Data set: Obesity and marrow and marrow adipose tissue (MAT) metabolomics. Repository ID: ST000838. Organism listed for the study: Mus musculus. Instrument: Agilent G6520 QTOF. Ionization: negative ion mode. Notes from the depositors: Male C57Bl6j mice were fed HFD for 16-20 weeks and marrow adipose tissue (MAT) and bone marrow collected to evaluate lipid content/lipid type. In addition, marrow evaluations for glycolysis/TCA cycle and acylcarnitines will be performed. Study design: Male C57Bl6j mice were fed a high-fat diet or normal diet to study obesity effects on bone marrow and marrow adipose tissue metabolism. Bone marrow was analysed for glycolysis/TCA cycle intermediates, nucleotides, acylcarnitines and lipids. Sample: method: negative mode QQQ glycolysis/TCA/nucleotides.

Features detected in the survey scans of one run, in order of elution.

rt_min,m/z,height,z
24.64,444.239,5.1e2,-
24.64,413.827,3.6e2,-
24.64,259.919,3.6e2,-
24.64,279.232,3.4e2,-
24.64,332.916,3.4e2,-
24.71,291.089,5.9e2,-
24.72,291.086,5.3e2,-
24.74,155.948,4.3e2,-
24.76,395.865,6.6e2,-
24.76,475.849,5.3e2,-
24.77,268.903,7.0e2,-
24.77,281.246,5.1e2,-
24.77,136.937,4.8e2,-
24.77,515.283,4.5e2,-
24.81,259.923,5.0e2,-
24.82,284.267,3.4e2,-
24.91,365.891,8.4e2,-
24.91,314.906,7.7e2,-
24.91,372.869,7.5e2,-
24.91,191.020,7.4e2,-
24.91,430.836,7.3e2,-
24.91,521.983,6.9e2,-
24.91,276.937,5.9e2,-
24.91,325.021,5.5e2,-
24.91,256.236,5.1e2,-
24.91,414.820,4.0e2,-
24.92,290.909,7.4e2,-
24.92,407.283,5.6e2,-
24.92,260.921,4.4e2,-
25.01,440.873,6.2e2,-
25.01,475.843,5.9e2,-
25.01,476.838,3.8e2,-
25.01,536.807,3.5e2,-
25.04,155.946,3.5e2,-
25.05,276.933,4.3e2,-
25.10,444.245,3.8e2,-
25.12,248.046,3.7e2,-
25.14,338.897,7.5e2,-
25.14,325.016,6.6e2,-
25.14,259.920,5.6e2,-
25.14,291.089,5.5e2,-
25.14,444.866,4.5e2,-
25.14,535.812,4.0e2,-
25.15,198.954,4.8e2,-
25.15,268.901,4.6e2,-
25.15,433.297,2.9e2,-
25.34,536.809,4.2e2,-
25.34,214.914,3.9e2,-
25.35,259.922,6.9e2,-
25.35,535.810,6.2e2,-
25.35,444.870,4.6e2,-
25.35,233.060,4.6e2,-
25.35,477.263,4.5e2,-
25.35,433.296,4.4e2,-
25.35,594.775,3.7e2,-
25.35,500.839,3.5e2,-
25.40,442.867,8.4e2,-
25.40,578.819,7.4e2,-
25.40,407.282,6.0e2,-
25.40,367.887,4.8e2,-
25.40,501.262,4.3e2,-
25.42,330.919,8.6e2,-
25.42,398.863,8.4e2,-
25.42,281.251,8.3e2,-
25.42,503.275,7.4e2,-
25.42,338.901,7.4e2,-
25.42,463.265,6.9e2,-
25.42,488.282,6.6e2,-
25.42,268.904,6.4e2,-
25.42,209.934,6.3e2,-
25.42,313.906,6.3e2,-
25.42,440.872,5.5e2,-
25.42,475.845,5.1e2,-
25.42,191.019,5.1e2,-
25.42,136.936,5.1e2,-
25.49,313.911,6.8e2,-
25.50,289.911,8.7e2,-
25.50,338.897,8.1e2,-
25.50,257.926,7.9e2,-
25.50,155.946,6.5e2,-
25.50,284.267,5.6e2,-
25.50,476.840,4.6e2,-
25.50,470.258,4.2e2,-
25.50,473.847,3.6e2,-
25.52,462.267,7.2e2,-
25.52,290.907,5.2e2,-
25.52,332.918,4.2e2,-
25.72,276.934,6.2e2,-
25.72,490.803,6.0e2,-
25.72,313.907,5.5e2,-
25.72,325.018,5.2e2,-
25.72,191.020,4.5e2,-
25.72,332.918,4.5e2,-
25.73,456.833,8.4e2,-
25.73,430.834,8.3e2,-
25.73,249.031,7.9e2,-
25.73,291.085,7.3e2,-
25.73,259.922,7.0e2,-
25.73,442.867,7.0e2,-
25.73,372.869,6.3e2,-
